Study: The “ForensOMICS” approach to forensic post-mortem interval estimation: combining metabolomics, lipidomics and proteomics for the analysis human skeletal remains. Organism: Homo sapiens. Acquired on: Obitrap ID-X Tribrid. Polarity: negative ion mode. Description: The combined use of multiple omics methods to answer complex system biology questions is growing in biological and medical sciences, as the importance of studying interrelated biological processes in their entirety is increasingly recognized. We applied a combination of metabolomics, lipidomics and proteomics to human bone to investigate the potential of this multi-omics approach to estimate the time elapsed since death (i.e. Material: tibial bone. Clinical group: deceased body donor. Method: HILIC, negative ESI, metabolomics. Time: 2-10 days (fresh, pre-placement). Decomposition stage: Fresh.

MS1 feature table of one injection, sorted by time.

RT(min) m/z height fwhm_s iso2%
4.34 658.451 5.4e4 11 -
4.34 782.456 3.3e4 10 -
4.37 361.124 4.8e4 118 -
4.38 657.448 5.5e4 14 -
4.38 771.559 3.4e4 18 -
4.39 625.466 4.8e4 9 -
4.40 781.453 5.0e4 14 -
4.40 507.367 4.2e4 7 -
4.44 459.325 1.1e5 6 -
4.45 777.585 1.4e5 28 -
4.45 669.490 8.5e4 16 -
4.46 729.549 4.3e4 11 -
4.46 846.581 2.9e4 8 -
4.47 651.481 9.1e4 19 -
4.48 1004.707 3.8e4 15 -
4.50 652.485 4.2e4 16 -
4.50 686.481 3.4e4 14 -
4.50 670.495 3.3e4 15 -
4.51 808.471 6.7e4 16 -
4.51 1003.703 5.6e4 22 -
4.51 775.570 4.9e4 17 -
4.53 696.510 1.1e5 14 -
4.53 807.469 1.3e5 16 -
4.54 804.604 8.2e4 24 -
4.55 801.585 5.9e4 12 -
4.55 809.480 4.5e4 16 -
4.55 697.517 3.0e4 13 -
4.56 684.466 1.1e5 23 -
4.56 761.478 3.6e4 14 -
4.57 756.568 3.9e4 25 -
4.58 1153.716 6.2e4 7 30
4.60 583.375 4.5e4 6 -
4.60 802.588 3.5e4 11 -
4.60 607.327 3.0e4 7 -
4.61 685.476 3.9e4 7 -
4.64 573.317 3.5e4 6 -
4.65 495.301 4.2e4 6 37
4.66 1135.703 3.4e4 7 -
4.67 522.320 1.0e5 6 -
4.67 791.474 5.6e4 9 20
4.70 705.516 1.0e5 6 -
4.70 669.467 3.1e4 7 -
4.71 636.458 3.2e4 6 -
4.72 887.645 3.6e4 8 -
4.73 779.553 5.9e4 11 -
4.73 706.519 4.1e4 7 -
4.74 755.564 7.4e4 28 -
4.74 780.604 5.4e4 12 -
4.75 588.835 4.4e4 99 -
4.75 461.304 4.3e4 6 -
4.76 412.121 9.6e4 157 -
4.76 658.288 3.8e4 6 -
4.79 871.650 4.8e4 10 -
4.80 1165.715 4.4e4 6 -
4.80 1119.708 3.2e4 6 -
4.83 675.481 4.6e4 6 -
4.83 761.543 4.5e4 5 -
4.83 692.472 4.4e4 8 -
4.88 575.354 7.3e4 7 -
4.89 546.378 3.7e4 8 -
4.90 460.354 8.1e4 6 -
4.90 735.527 5.4e4 7 -
4.92 791.600 3.3e4 9 -
4.94 505.330 8.6e4 6 -
4.95 795.595 1.2e5 12 20
4.98 643.477 3.4e4 13 -
4.99 490.388 3.0e4 6 -
5.01 510.348 3.1e4 10 -
5.02 821.611 9.9e4 12 24
5.04 675.481 4.6e4 8 -
5.05 761.542 7.7e4 6 -
5.05 692.471 6.7e4 7 -
5.06 513.333 7.3e4 6 27
5.06 637.338 5.7e4 6 -
5.07 540.352 7.1e4 6 -
5.07 1011.687 3.0e4 20 -
5.08 979.703 4.1e4 30 -
5.08 401.923 2.9e4 62 -
5.09 1021.713 6.8e4 35 -
5.13 1022.716 5.2e4 30 -
5.13 656.882 3.6e4 72 -
5.13 488.891 3.1e4 17 -
5.14 765.575 3.5e4 9 -
5.17 867.183 7.0e4 5 81
5.17 889.661 3.9e4 9 -
5.17 991.188 3.8e4 6 -
5.18 894.201 1.0e5 6 68
5.18 778.588 3.8e4 26 -
5.20 993.187 3.5e4 5 -
5.20 992.189 3.3e4 6 -
5.21 777.585 7.0e4 15 -
5.22 1006.722 6.6e4 17 -
5.23 878.581 3.5e4 6 -
5.23 980.706 3.0e4 30 -
5.25 873.605 2.9e4 13 -
5.27 505.330 1.3e5 6 -
5.27 1005.719 9.5e4 20 -
5.28 495.301 5.6e4 5 36
5.29 659.508 7.4e4 6 -
5.29 917.475 4.5e4 6 -
5.29 985.462 3.3e4 6 -
5.29 839.483 3.2e4 8 -
5.30 923.492 9.9e4 6 -
5.30 771.495 5.7e4 6 -
5.30 845.476 3.2e4 6 -
5.30 991.479 5.3e4 7 -
5.31 803.600 5.8e4 14 -
5.31 709.503 5.6e4 7 -
5.31 1059.467 3.7e4 6 -
5.31 861.461 3.0e4 5 -
5.31 660.511 3.0e4 7 -
5.32 849.488 4.0e4 6 -
5.33 873.666 4.0e4 8 -
5.33 777.489 3.5e4 6 -
5.34 1180.735 9.4e4 6 -
5.35 783.469 7.2e4 10 28
5.37 1179.731 1.5e5 6 -
5.37 621.434 4.9e4 6 -
5.39 904.597 3.0e4 6 -
5.42 1189.750 8.1e4 5 -
5.44 881.521 1.3e5 7 15
5.44 735.520 5.9e4 6 -
5.44 1017.495 4.7e4 6 -
5.44 764.498 3.9e4 13 -
5.44 875.503 3.7e4 5 -
5.44 1085.482 3.7e4 6 -
5.44 686.526 3.4e4 4 -
5.45 949.507 8.2e4 6 -
5.46 1191.764 6.0e4 6 39
5.46 797.510 5.1e4 6 -
5.46 734.519 4.7e4 8 -
5.47 763.494 6.8e4 13 -
5.47 803.505 3.1e4 7 -
5.48 714.505 5.1e4 13 -
5.48 975.672 4.6e4 14 -
5.48 518.383 3.4e4 6 -
5.48 781.571 3.2e4 6 -
5.49 643.468 6.5e4 8 38
5.49 749.543 4.6e4 7 -
5.49 519.388 3.1e4 10 -
5.50 446.374 6.8e4 6 -
5.51 789.585 6.6e4 9 -
5.52 767.474 3.4e4 7 -
5.52 750.546 3.0e4 7 -
5.53 517.297 7.0e4 57 -
5.54 790.588 3.3e4 11 -
5.55 773.529 3.3e4 7 -
5.56 1001.688 6.0e4 21 -
5.56 989.724 3.0e4 34 -
5.59 793.489 9.9e4 9 24
5.60 1002.691 4.9e4 21 -
5.60 640.838 3.1e4 12 -
5.61 674.510 3.8e4 8 -
5.62 640.422 6.7e4 6 -
5.62 993.679 4.1e4 47 -
5.62 599.465 4.1e4 6 -
5.62 591.349 3.4e4 6 -
5.62 651.481 2.9e4 12 -
5.63 526.445 1.2e5 7 -
5.63 543.435 6.8e4 7 -
5.63 431.351 3.8e4 7 -
5.64 513.333 1.4e5 6 32
5.64 637.339 6.8e4 5 -
5.65 540.352 1.0e5 6 -
5.65 516.417 6.5e4 7 30
5.65 668.472 5.1e4 11 -
5.69 771.563 3.3e4 13 -
5.70 815.601 6.7e4 12 20
5.70 612.298 3.1e4 12 -
5.72 789.535 3.8e4 8 -
5.72 705.372 2.9e4 11 -
5.74 694.487 1.1e5 7 -
5.74 677.497 9.0e4 13 -
5.74 791.474 5.6e4 8 -
5.75 409.309 1.1e5 5 -
5.75 667.468 5.7e4 10 -
5.75 703.512 5.2e4 17 -
5.76 569.451 9.6e4 5 -
5.76 542.432 9.6e4 6 -
5.76 666.438 7.1e4 5 -
5.80 841.615 5.9e4 8 -
5.81 892.597 3.0e4 5 -
5.84 651.565 8.7e4 6 -
5.84 668.556 6.6e4 6 -
5.84 777.585 6.4e4 11 -
5.85 789.585 1.2e5 7 -
5.85 765.541 4.9e4 5 -
5.85 779.564 3.5e4 14 -
5.85 780.565 3.4e4 12 -
5.85 641.537 3.4e4 6 43
5.86 765.576 9.0e4 8 -
5.87 673.521 5.5e4 6 -
5.87 805.579 4.8e4 11 -
5.88 937.508 8.4e4 6 20
5.88 723.519 5.6e4 5 45
5.88 1005.495 5.5e4 6 -
5.88 747.426 3.5e4 48 -
5.88 931.491 2.9e4 7 -
5.89 863.503 4.2e4 5 -
5.90 791.506 3.7e4 6 -
5.90 806.582 3.2e4 8 -
5.90 1073.482 3.2e4 6 -
5.91 815.601 1.1e5 13 -
5.91 726.384 8.8e4 62 -
5.91 757.417 5.1e4 5 -
5.91 651.481 4.9e4 5 -
5.91 697.408 4.6e4 37 -
5.91 785.511 4.4e4 6 -
5.91 758.420 4.1e4 4 -
5.91 655.513 3.6e4 8 -
5.92 606.322 4.9e4 15 -
5.92 660.431 4.0e4 5 -
5.92 633.411 3.2e4 5 -
5.92 383.144 2.9e4 15 -
5.96 455.248 8.9e4 178 -
5.96 667.468 7.1e4 8 -
5.96 695.491 4.4e4 5 -
5.97 729.528 6.6e4 9 -
5.97 791.474 6.5e4 7 -
5.98 677.497 1.3e5 8 -
5.98 731.329 5.9e4 29 -
5.98 659.290 2.9e4 8 -
5.99 694.487 1.0e5 8 -
5.99 747.561 8.5e4 6 -
5.99 1014.705 3.2e4 17 -
5.99 614.497 2.9e4 11 -
6.00 442.892 6.0e4 64 -
6.01 560.347 7.8e4 88 -
6.01 446.261 3.2e4 87 -
6.02 759.563 1.3e5 6 -
6.03 681.528 7.1e4 7 -
6.03 807.594 3.8e4 17 -
6.03 1013.702 3.4e4 24 -
6.03 456.250 3.4e4 51 -
6.04 997.711 1.1e5 26 -
6.04 611.465 6.2e4 6 -
6.04 804.604 4.4e4 11 -
6.04 994.682 3.8e4 18 -
6.04 718.536 3.7e4 5 -
6.05 981.718 1.1e5 24 -
6.05 900.535 3.2e4 5 -
6.06 978.690 3.5e4 25 -
6.07 967.518 4.1e4 6 -
6.07 971.688 3.0e4 9 -
6.08 588.474 1.0e5 8 39
6.08 833.611 8.1e4 10 -
6.08 1020.700 4.6e4 56 -
6.08 751.570 3.6e4 5 -
6.08 713.481 3.3e4 8 -
6.08 823.625 3.2e4 11 -
6.08 795.593 3.1e4 34 -
6.09 615.493 8.1e4 7 -
6.09 899.531 6.4e4 6 -
6.09 1136.651 5.3e4 7 30
6.10 841.616 1.1e5 7 17
6.10 922.607 6.0e4 7 -
6.10 861.546 4.6e4 6 -
6.10 1075.722 3.2e4 16 -
6.11 712.480 7.2e4 7 -
6.13 1019.697 6.1e4 56 -
6.13 661.479 2.9e4 8 -
6.14 829.614 5.3e4 6 -
6.14 510.879 5.0e4 29 -
6.14 576.861 4.1e4 20 -
6.14 1066.208 4.0e4 5 64
6.14 411.268 3.4e4 26 -
6.15 445.258 1.3e5 173 -
6.15 779.600 1.0e5 11 -
6.15 943.199 9.5e4 5 42
6.15 982.721 8.2e4 22 -
6.15 941.201 7.4e4 5 -
6.15 692.537 4.9e4 26 -
6.15 727.387 4.7e4 35 -
6.15 778.589 3.4e4 13 -
6.15 372.900 3.2e4 31 -
6.15 683.311 3.1e4 28 -
6.15 968.220 9.5e4 6 71
6.15 773.375 8.2e4 55 -
6.15 996.699 7.1e4 23 -
6.15 606.322 5.9e4 23 -
6.15 965.724 5.6e4 23 -
6.15 688.497 4.9e4 12 -
6.15 797.397 3.2e4 29 -
6.15 637.321 2.9e4 29 -
6.15 709.361 2.9e4 15 -
6.15 489.284 2.9e4 27 -
6.16 1011.686 3.8e4 16 -
6.16 1065.207 3.7e4 6 -
6.16 646.853 3.2e4 27 -
6.16 845.414 3.0e4 16 -
6.17 777.585 6.3e4 12 -
6.17 715.516 3.4e4 10 -
6.17 744.551 3.1e4 9 -
6.18 811.499 3.7e4 12 -
6.19 508.874 4.9e4 42 -
6.19 440.887 4.2e4 29 -
6.19 436.875 3.8e4 19 -
6.19 368.888 3.5e4 31 -
6.19 703.513 3.3e4 9 -
6.20 687.494 6.7e4 11 -
6.20 530.432 6.3e4 5 37
6.20 714.513 5.5e4 11 -
6.20 723.539 4.2e4 7 -
6.20 755.350 3.7e4 19 -
6.20 720.407 3.3e4 37 -
6.22 520.908 1.1e5 192 -
6.22 557.451 5.2e4 5 -
6.22 718.536 4.7e4 6 -
6.22 654.438 4.2e4 5 -
6.22 907.647 2.9e4 11 -
6.22 446.904 1.2e5 106 -
6.22 540.461 1.2e5 6 -
6.22 995.696 9.9e4 26 -
6.22 730.327 8.3e4 64 -
6.22 483.326 8.2e4 61 -
6.22 605.334 6.7e4 31 -
6.22 572.850 3.3e4 50 -
6.22 875.619 3.0e4 13 -
6.23 514.891 1.3e5 66 -
6.23 649.370 3.8e4 51 -
6.24 1022.717 8.3e4 27 -
6.24 582.878 8.1e4 78 -
6.24 650.865 6.3e4 28 -
6.24 665.497 5.2e4 7 -
6.24 578.866 4.7e4 62 -
6.24 718.853 3.7e4 16 -
6.24 644.848 3.6e4 27 -
6.24 753.545 3.2e4 6 -
6.25 991.740 1.0e5 21 -
6.25 588.895 7.8e4 179 -
6.26 655.512 6.6e4 9 -
6.26 570.471 3.7e4 6 -
6.26 873.605 3.4e4 20 -
6.26 441.278 3.0e4 52 -
6.26 377.299 2.9e4 35 -
6.27 807.628 7.0e4 14 -
6.27 650.366 5.0e4 49 -
6.27 705.527 3.1e4 21 -
6.28 374.905 5.2e4 63 -
6.28 370.242 3.5e4 32 -
6.29 1005.718 1.2e5 43 -
6.29 1021.713 1.2e5 27 -
6.29 735.563 8.4e4 6 -
6.29 992.744 6.7e4 24 -
6.29 684.337 6.6e4 62 -
6.29 482.331 6.2e4 61 -
6.30 772.374 1.3e5 64 -
6.30 696.568 1.1e5 10 31
6.30 691.511 8.2e4 5 -
6.30 723.587 6.2e4 11 -
6.30 820.573 5.3e4 7 -
6.30 947.678 3.9e4 14 -
6.30 808.634 3.0e4 11 -
6.32 504.863 4.0e4 16 -
6.33 653.497 3.4e4 15 -
6.33 767.565 2.9e4 6 -
6.34 648.368 9.2e4 50 -
6.34 786.526 7.0e4 7 -
6.34 844.412 4.5e4 47 -
6.34 861.643 3.3e4 5 -
6.35 803.600 9.0e4 15 -
6.36 648.493 7.3e4 7 -
6.36 896.584 6.6e4 5 33
6.36 980.706 5.8e4 24 -
6.36 973.693 5.4e4 8 -
6.36 860.603 4.3e4 5 -
6.37 1042.586 5.2e4 4 -
6.37 566.476 4.0e4 8 -
6.37 586.459 3.2e4 4 -
6.37 634.344 3.0e4 11 -
6.39 682.532 8.8e4 8 -
6.39 693.531 3.4e4 6 -
6.40 1013.493 1.0e5 11 -
6.40 849.605 7.8e4 8 -
6.40 1087.499 6.1e4 5 -
6.40 844.635 4.6e4 8 -
6.40 750.527 3.9e4 4 -
6.40 1149.467 3.5e4 2 -
6.40 839.621 3.3e4 25 -
6.40 491.399 3.2e4 4 -
6.40 528.289 3.0e4 16 -
6.40 655.361 2.9e4 37 -
6.41 946.510 9.3e4 10 -
6.41 596.487 9.3e4 6 -
6.41 1006.722 8.5e4 27 -
6.41 889.492 7.1e4 5 -
6.41 1020.514 6.8e4 4 -
6.41 953.530 5.8e4 10 -
6.41 687.429 4.1e4 11 -
6.41 661.399 3.9e4 15 -
6.41 625.260 3.4e4 11 -
6.41 879.659 3.3e4 6 -
6.41 837.608 3.2e4 14 -
6.42 885.543 1.4e5 9 -
6.42 873.508 1.2e5 10 -
6.42 808.521 4.8e4 8 -
6.42 821.612 4.1e4 7 -
6.42 899.510 3.6e4 12 -
6.43 829.615 8.7e4 7 -
6.43 831.524 8.7e4 8 -
